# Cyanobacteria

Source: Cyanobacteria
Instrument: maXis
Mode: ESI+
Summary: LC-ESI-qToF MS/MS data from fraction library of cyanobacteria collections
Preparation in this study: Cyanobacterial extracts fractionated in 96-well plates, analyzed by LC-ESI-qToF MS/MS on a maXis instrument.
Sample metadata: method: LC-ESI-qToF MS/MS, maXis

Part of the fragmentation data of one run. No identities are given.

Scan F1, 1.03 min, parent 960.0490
179.0184:80 351.1094:100 542.4569:79 786.5769:98 805.4808:63 819.1266:66 843.9272:68 864.0773:80 957.9745:100

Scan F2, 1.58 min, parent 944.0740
226.1125:84 637.1730:72 696.4800:65 722.0930:72 728.8895:81 729.9321:72 840.9700:61 863.4691:72 888.0612:61 897.6703:100

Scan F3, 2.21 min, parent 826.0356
161.0321:76 261.1481:96 375.0513:100 625.3577:76 686.8964:84 695.9645:75 719.8693:75 744.9222:75 747.6559:91 749.4363:76

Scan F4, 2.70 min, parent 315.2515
138.0595:44 179.9615:47 179.9861:53 195.0665:46 197.1929:47 250.0739:46 257.0163:50 282.1044:46 312.1461:57 313.2016:100

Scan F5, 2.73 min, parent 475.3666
145.9628:100 197.0113:83 249.0679:75 265.0539:78 296.1087:83 310.1291:77 336.9512:88 338.1248:78 388.1436:75 435.0952:75

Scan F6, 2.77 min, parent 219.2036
105.0507:24 105.0664:67 134.9568:27 149.1074:25 150.1103:19 178.0240:21 178.9489:31 200.1141:21 216.0706:19 217.1037:100

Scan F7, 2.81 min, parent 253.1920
103.0695:38 105.0669:99 141.1350:38 144.0985:39 145.0987:44 173.0465:47 192.0573:40 233.0535:38 251.1187:68 251.2159:100

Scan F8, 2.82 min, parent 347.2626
105.0684:40 150.1396:18 152.9666:19 181.0531:31 182.0613:19 193.0872:17 257.1297:23 301.1952:22 303.1333:100 345.2363:66

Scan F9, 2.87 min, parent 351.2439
182.0775:14 229.1395:15 230.1341:21 257.1282:45 275.1317:15 285.1214:45 303.1342:100 304.1426:26 332.1447:16 349.1907:92

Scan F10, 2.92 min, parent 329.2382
105.0711:44 107.0899:45 121.1018:100 180.1065:42 229.1871:41 273.1815:58 291.1941:66 312.1790:59 327.1669:43 327.1998:54

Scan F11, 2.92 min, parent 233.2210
87.0424:42 91.0513:41 103.0579:42 105.0704:100 106.0710:65 117.0542:39 153.0873:41 171.0418:38 203.1107:37 219.0587:50

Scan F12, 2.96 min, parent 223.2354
109.1009:23 153.1385:100 169.0514:26 173.0411:27 174.0636:25 180.1328:23 184.0904:28 193.0974:53 202.0316:29 207.1349:41

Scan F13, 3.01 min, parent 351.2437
108.9659:12 136.0747:12 189.8601:12 250.1655:12 281.2503:18 304.0998:12 334.1720:12 335.2187:14 349.1454:12 349.1942:100

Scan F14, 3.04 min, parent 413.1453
160.0742:88 171.0680:88 222.1326:92 249.1468:88 278.2184:98 317.1533:92 366.6711:90 371.0370:95 402.7419:98 411.2319:100

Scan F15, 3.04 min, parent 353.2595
227.0263:52 234.0876:54 242.1048:50 264.1253:54 273.1542:48 316.2113:57 328.0436:53 328.1661:46 351.2137:100 351.2980:72

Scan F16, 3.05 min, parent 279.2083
114.1309:45 139.1192:90 208.1800:89 209.1633:48 223.0901:44 253.2607:100 254.2652:49 259.2067:46 261.1776:44 277.1783:99

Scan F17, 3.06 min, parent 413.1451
105.0671:100 123.1184:60 157.0747:66 177.1146:62 222.1207:63 236.1599:64 392.2086:69 396.2506:73 411.2289:93 411.2565:82

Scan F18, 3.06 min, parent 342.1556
98.0668:47 144.0794:47 211.1295:66 233.9232:50 240.2328:47 278.1282:100 279.1307:54 305.2184:47 315.1597:48 324.0837:54

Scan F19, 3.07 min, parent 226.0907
103.0540:16 105.0689:100 106.0710:16 138.1252:14 143.0612:14 161.0122:16 183.0859:13 186.0462:14 199.0980:12 207.0979:13

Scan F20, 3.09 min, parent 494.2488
106.0750:57 130.0697:58 183.1028:96 193.1330:100 287.1039:55 287.1609:70 297.1885:65 315.1644:54 443.6589:58 492.2189:71

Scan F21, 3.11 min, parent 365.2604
121.1061:57 171.1093:58 192.0846:72 222.1219:83 223.1248:100 249.0208:60 263.1201:56 309.1871:58 320.1509:57 363.2115:97

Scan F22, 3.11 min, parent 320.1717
105.0354:15 117.0692:14 135.1129:12 163.1089:14 192.1447:13 220.1688:25 228.1113:14 256.1447:100 257.1463:28 258.1425:42

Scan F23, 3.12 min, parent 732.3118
278.1273:17 280.1228:6 342.1250:100 343.1279:18 344.1226:33 345.1283:5 413.1084:43 414.1123:11 415.1053:15 416.1042:5

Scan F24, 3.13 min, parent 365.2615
105.0690:61 135.0435:55 155.1134:57 219.0879:56 315.2384:59 319.1488:62 339.2600:58 362.2635:56 363.1894:100 363.2136:53

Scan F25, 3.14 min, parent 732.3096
278.1265:13 279.1299:4 342.1259:100 343.1272:12 344.1242:39 345.1250:7 413.1089:39 414.1108:14 415.1051:17 416.1068:5

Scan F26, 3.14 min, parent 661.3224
278.1258:21 278.1847:2 279.1285:6 280.1234:8 281.1277:5 327.1041:4 342.1256:100 343.1271:17 344.1226:39 345.1301:6

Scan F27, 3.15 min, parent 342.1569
139.8892:11 275.2020:13 278.1269:100 279.1299:19 280.1245:36 281.1367:11 298.1941:11 313.1887:10 326.2251:11 340.2599:15

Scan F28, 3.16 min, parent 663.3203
278.1265:17 279.1317:5 280.1230:7 342.1258:100 343.1284:17 344.1230:32 345.1245:7 346.1266:3 413.1057:3

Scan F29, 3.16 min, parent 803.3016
413.1082:100 414.1103:17 415.1057:42 416.1099:7 417.1023:3

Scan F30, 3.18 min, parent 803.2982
413.1088:100 414.1116:19 415.1050:33 416.1087:6 417.1044:3
